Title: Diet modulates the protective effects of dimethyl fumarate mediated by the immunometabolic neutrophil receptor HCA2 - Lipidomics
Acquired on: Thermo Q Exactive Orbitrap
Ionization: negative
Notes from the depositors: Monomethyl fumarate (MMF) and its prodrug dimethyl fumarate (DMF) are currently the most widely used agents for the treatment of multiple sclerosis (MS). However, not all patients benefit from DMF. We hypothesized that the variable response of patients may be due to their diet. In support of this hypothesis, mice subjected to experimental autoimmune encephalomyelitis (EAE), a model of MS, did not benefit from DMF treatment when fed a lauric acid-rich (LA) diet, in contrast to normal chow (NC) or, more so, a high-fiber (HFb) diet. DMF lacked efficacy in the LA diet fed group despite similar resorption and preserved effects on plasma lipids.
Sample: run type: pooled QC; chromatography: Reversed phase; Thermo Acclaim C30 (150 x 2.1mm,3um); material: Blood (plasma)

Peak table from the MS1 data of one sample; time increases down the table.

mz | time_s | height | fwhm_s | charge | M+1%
1188.4825 | 424 | 1.1e5 | 20 | - | -
1170.5109 | 424 | 9.6e4 | 13 | - | -
712.4678 | 424 | 6.2e4 | 13 | - | -
1305.6941 | 424 | 5.9e4 | 15 | - | -
1009.4702 | 424 | 5.5e4 | 22 | - | -
1042.4773 | 424 | 4.0e4 | 15 | - | -
749.5460 | 426 | 3.7e5 | 11 | 1 | 46
916.5333 | 426 | 3.5e5 | 17 | 1 | 51
1034.5367 | 426 | 2.3e5 | 13 | 1 | 63
984.5207 | 426 | 2.3e5 | 19 | 1 | 66
689.5241 | 426 | 2.3e5 | 9 | - | -
619.4804 | 426 | 1.9e5 | 9 | - | -
838.5400 | 426 | 1.1e5 | 13 | - | -
1131.7521 | 426 | 8.3e4 | 11 | - | -
1355.7882 | 426 | 8.1e4 | 9 | - | -
1238.4969 | 426 | 6.6e4 | 11 | - | -
966.5009 | 426 | 5.9e4 | 15 | - | -
1256.4674 | 426 | 5.5e4 | 22 | - | -
737.5207 | 426 | 5.3e4 | 17 | - | -
1324.4572 | 426 | 4.1e4 | 16 | - | -
1017.5005 | 428 | 5.9e5 | 14 | 1 | 41
1085.4880 | 428 | 3.6e5 | 14 | 1 | 61
1153.4754 | 428 | 2.2e5 | 15 | 1 | 54
1052.5073 | 428 | 1.3e5 | 20 | 1 | 65
735.5220 | 428 | 1.2e5 | 11 | - | -
1120.4964 | 428 | 1.2e5 | 19 | 1 | 52
762.5404 | 428 | 1.1e5 | 15 | - | -
939.4852 | 428 | 1.0e5 | 13 | 1 | 73
759.5681 | 428 | 1.0e5 | 9 | 1 | 65
803.5089 | 428 | 1.0e5 | 14 | 1 | 59
1514.0892 | 428 | 9.4e4 | 9 | - | -
1582.0739 | 428 | 9.2e4 | 7 | 1 | 116
1031.5162 | 428 | 8.8e4 | 11 | 1 | 48
1447.1071 | 428 | 8.3e4 | 7 | - | -
1650.0645 | 428 | 7.9e4 | 9 | - | -
895.5422 | 428 | 7.9e4 | 15 | - | -
1357.4360 | 428 | 7.9e4 | 18 | - | -
1075.4592 | 428 | 7.3e4 | 14 | - | -
898.5186 | 428 | 6.3e4 | 9 | - | -
843.5042 | 428 | 6.1e4 | 11 | - | -
1211.4330 | 428 | 5.1e4 | 11 | 1 | 82
1077.4574 | 428 | 4.0e4 | 20 | - | -
1145.4438 | 428 | 3.5e4 | 16 | - | -
688.4929 | 431 | 4.5e5 | 15 | 1 | 42
816.5019 | 431 | 2.0e5 | 15 | 1 | 35
1221.4627 | 431 | 1.9e5 | 17 | 1 | 55
884.4890 | 431 | 1.6e5 | 13 | 1 | 35
952.4761 | 431 | 1.4e5 | 14 | 1 | 53
844.5137 | 431 | 1.2e5 | 15 | 1 | 67
1020.4634 | 431 | 1.1e5 | 11 | - | -
1289.4504 | 431 | 1.1e5 | 14 | 1 | 62
871.4970 | 431 | 1.0e5 | 14 | 1 | 76
1007.4720 | 431 | 9.9e4 | 15 | 1 | 72
819.5166 | 431 | 9.7e4 | 26 | - | -
1088.4492 | 431 | 9.2e4 | 13 | - | -
1167.4899 | 431 | 8.2e4 | 14 | - | -
963.5287 | 431 | 7.6e4 | 11 | - | -
1099.5023 | 431 | 7.2e4 | 13 | - | -
1034.4864 | 431 | 6.8e4 | 11 | - | -
1156.4410 | 431 | 6.1e4 | 12 | - | -
734.4768 | 431 | 5.3e4 | 9 | - | -
1189.4877 | 431 | 4.7e4 | 22 | - | -
1167.7018 | 433 | 4.9e5 | 10 | 1 | 69
1474.8282 | 433 | 4.0e5 | 10 | 1 | 76
1472.8273 | 433 | 1.3e5 | 13 | - | -
1235.6883 | 433 | 1.2e5 | 10 | 1 | 54
1542.8161 | 433 | 1.0e5 | 10 | 1 | 68
1303.6741 | 433 | 7.0e4 | 8 | 1 | 85
579.4394 | 433 | 6.9e4 | 26 | - | -
1425.4247 | 433 | 5.8e4 | 11 | - | -
1102.4739 | 433 | 5.1e4 | 13 | - | -
763.5599 | 433 | 3.7e4 | 11 | - | -
1151.7068 | 435 | 3.6e5 | 9 | 1 | 55
794.4991 | 435 | 1.9e5 | 10 | 1 | 44
1127.7065 | 435 | 1.7e5 | 9 | 1 | 81
1081.7009 | 435 | 1.6e5 | 11 | 1 | 70
645.5105 | 435 | 1.2e5 | 9 | 1 | 50
1219.6936 | 435 | 9.3e4 | 9 | 1 | 59
678.4718 | 435 | 3.5e4 | 8 | - | -
738.5088 | 437 | 6.0e5 | 13 | 1 | 49
866.5172 | 437 | 4.9e5 | 13 | 1 | 48
934.5050 | 437 | 4.1e5 | 13 | 1 | 42
670.5270 | 437 | 3.3e5 | 11 | 1 | 43
1002.4927 | 437 | 3.0e5 | 13 | 1 | 53
1070.4805 | 437 | 2.4e5 | 13 | 1 | 43
1138.4681 | 437 | 1.7e5 | 13 | 1 | 58
1206.4561 | 437 | 1.5e5 | 13 | 1 | 45
1287.7434 | 437 | 1.2e5 | 11 | 1 | 73
992.4626 | 437 | 7.6e4 | 8 | - | -
706.5037 | 437 | 7.1e4 | 7 | - | -
1274.4431 | 437 | 6.7e4 | 11 | - | -
1342.4308 | 437 | 6.1e4 | 11 | - | -
924.4744 | 437 | 5.0e4 | 11 | - | -
736.4930 | 437 | 4.6e4 | 11 | - | -
1128.4391 | 437 | 4.1e4 | 9 | - | -
316.9478 | 437 | 3.9e4 | 101 | - | -
1464.7871 | 437 | 3.9e4 | 9 | - | -
459.3264 | 437 | 3.6e4 | 31 | - | -
716.5341 | 439 | 2.7e5 | 9 | 1 | 42
1396.7947 | 439 | 1.6e5 | 15 | 1 | 87
630.4777 | 439 | 1.2e5 | 9 | - | -
873.6706 | 439 | 6.9e4 | 16 | 1 | 66
634.4455 | 439 | 5.3e4 | 7 | - | -
828.4809 | 439 | 4.8e4 | 13 | - | -
784.5194 | 439 | 4.7e4 | 7 | - | -
1060.4532 | 439 | 4.5e4 | 8 | - | -
1410.4157 | 439 | 4.1e4 | 9 | - | -
1478.4049 | 439 | 3.4e4 | 7 | - | -
810.5071 | 440 | 1.3e5 | 9 | 1 | 40
818.5561 | 442 | 2.9e5 | 17 | 1 | 53
760.4927 | 442 | 2.5e5 | 12 | 1 | 41
1350.4712 | 442 | 1.2e5 | 13 | 1 | 63
1418.4592 | 442 | 7.6e4 | 12 | 1 | 78
1368.4448 | 442 | 6.9e4 | 16 | - | -
788.4305 | 442 | 5.5e4 | 9 | - | -
959.5379 | 442 | 5.4e4 | 10 | - | -
1486.4435 | 442 | 4.8e4 | 10 | - | -
1078.5233 | 444 | 6.4e5 | 13 | 1 | 50
592.4348 | 444 | 4.7e5 | 16 | 1 | 34
1146.5106 | 444 | 3.9e5 | 13 | 1 | 71
815.5456 | 444 | 3.2e5 | 13 | 1 | 32
1214.4985 | 444 | 2.7e5 | 13 | 1 | 61
1164.4817 | 444 | 2.7e5 | 16 | 1 | 59
1282.4863 | 444 | 1.4e5 | 14 | 1 | 73
932.5206 | 444 | 1.4e5 | 11 | 1 | 41
864.5322 | 444 | 1.3e5 | 13 | 1 | 68
1000.5080 | 444 | 1.2e5 | 13 | 1 | 64
1300.4598 | 444 | 1.2e5 | 16 | 1 | 60
481.4260 | 444 | 1.1e5 | 24 | - | -
1068.4942 | 444 | 9.1e4 | 13 | 1 | 84
1859.0703 | 444 | 8.2e4 | 10 | - | -
778.5135 | 444 | 7.1e4 | 11 | - | -
891.5512 | 444 | 6.9e4 | 13 | - | -
1204.4700 | 444 | 6.7e4 | 14 | 1 | 58
828.5589 | 444 | 6.3e4 | 17 | - | -
1092.5376 | 444 | 6.2e4 | 10 | - | -
1136.4813 | 444 | 6.1e4 | 17 | 1 | 83
758.5349 | 444 | 5.2e4 | 12 | - | -
1027.5259 | 444 | 5.1e4 | 13 | - | -
1163.4978 | 444 | 4.6e4 | 10 | - | -
1160.5268 | 444 | 4.5e4 | 10 | 1 | 69
1340.4418 | 444 | 4.5e4 | 12 | - | -
886.5442 | 444 | 4.4e4 | 14 | - | -
1088.4681 | 444 | 4.4e4 | 16 | - | -
1110.5111 | 444 | 4.2e4 | 13 | - | -
1228.5132 | 444 | 4.2e4 | 13 | - | -
924.4068 | 444 | 3.9e4 | 10 | - | -
1028.5074 | 446 | 4.7e5 | 16 | 1 | 55
1096.4942 | 446 | 3.6e5 | 16 | 1 | 47
1604.0899 | 446 | 1.6e5 | 13 | 1 | 82
1672.0784 | 446 | 1.5e5 | 10 | 1 | 89
1740.0654 | 446 | 1.4e5 | 15 | 1 | 88
1232.4697 | 446 | 1.3e5 | 16 | 1 | 63
720.4444 | 446 | 1.0e5 | 11 | - | -
1218.7456 | 446 | 1.0e5 | 10 | - | -
1808.0537 | 446 | 1.0e5 | 15 | 1 | 117
1654.1053 | 446 | 9.2e4 | 11 | 1 | 111
888.5772 | 446 | 9.0e4 | 16 | - | -
1722.0931 | 446 | 8.6e4 | 9 | - | -
1422.8105 | 446 | 7.8e4 | 13 | 1 | 82
1024.5523 | 446 | 7.1e4 | 9 | - | -
770.4998 | 446 | 7.1e4 | 13 | - | -
1790.0833 | 446 | 7.0e4 | 21 | 1 | 121
1095.5106 | 446 | 6.7e4 | 10 | - | -
1894.0156 | 446 | 6.1e4 | 10 | - | -
874.4732 | 446 | 6.0e4 | 13 | - | -
927.5373 | 446 | 4.8e4 | 13 | - | -
1155.4624 | 446 | 4.4e4 | 12 | - | -
1197.4736 | 446 | 4.0e4 | 10 | - | -
1246.4860 | 446 | 3.8e4 | 11 | - | -
918.5883 | 446 | 3.7e4 | 9 | - | -
978.4916 | 449 | 6.2e5 | 13 | 1 | 45
1046.4787 | 449 | 4.3e5 | 13 | 1 | 47
771.5663 | 449 | 2.1e5 | 18 | 1 | 54
1182.4538 | 449 | 2.0e5 | 13 | 1 | 59
831.5032 | 449 | 1.8e5 | 22 | - | -
721.5507 | 449 | 1.8e5 | 14 | 1 | 37
1554.0755 | 449 | 1.3e5 | 10 | 1 | 67
1622.0626 | 449 | 1.1e5 | 10 | 1 | 102
1086.4760 | 449 | 1.1e5 | 14 | - | -
1690.0497 | 449 | 9.7e4 | 10 | 1 | 92
1572.0485 | 449 | 9.3e4 | 10 | - | -
1877.0433 | 449 | 9.2e4 | 18 | - | -
1758.0392 | 449 | 8.8e4 | 10 | 1 | 83
968.4635 | 449 | 8.2e4 | 10 | - | -
992.5090 | 449 | 8.1e4 | 10 | - | -
1826.0304 | 449 | 7.7e4 | 21 | 1 | 139
711.5455 | 449 | 7.4e4 | 13 | - | -
839.5594 | 449 | 7.0e4 | 19 | - | -
1962.0041 | 449 | 6.7e4 | 13 | 1 | 70
1944.0263 | 449 | 6.6e4 | 13 | - | -
1042.5245 | 449 | 6.4e4 | 11 | - | -
1104.4373 | 449 | 6.1e4 | 10 | - | -
786.5298 | 449 | 5.9e4 | 10 | - | -
1172.4243 | 449 | 5.7e4 | 13 | - | -
1290.4349 | 449 | 4.1e4 | 11 | - | -
901.5448 | 451 | 3.0e5 | 13 | 1 | 57
1114.4670 | 451 | 2.8e5 | 15 | 1 | 46
820.5142 | 451 | 2.4e5 | 13 | 1 | 44
710.4771 | 451 | 1.6e5 | 10 | - | -
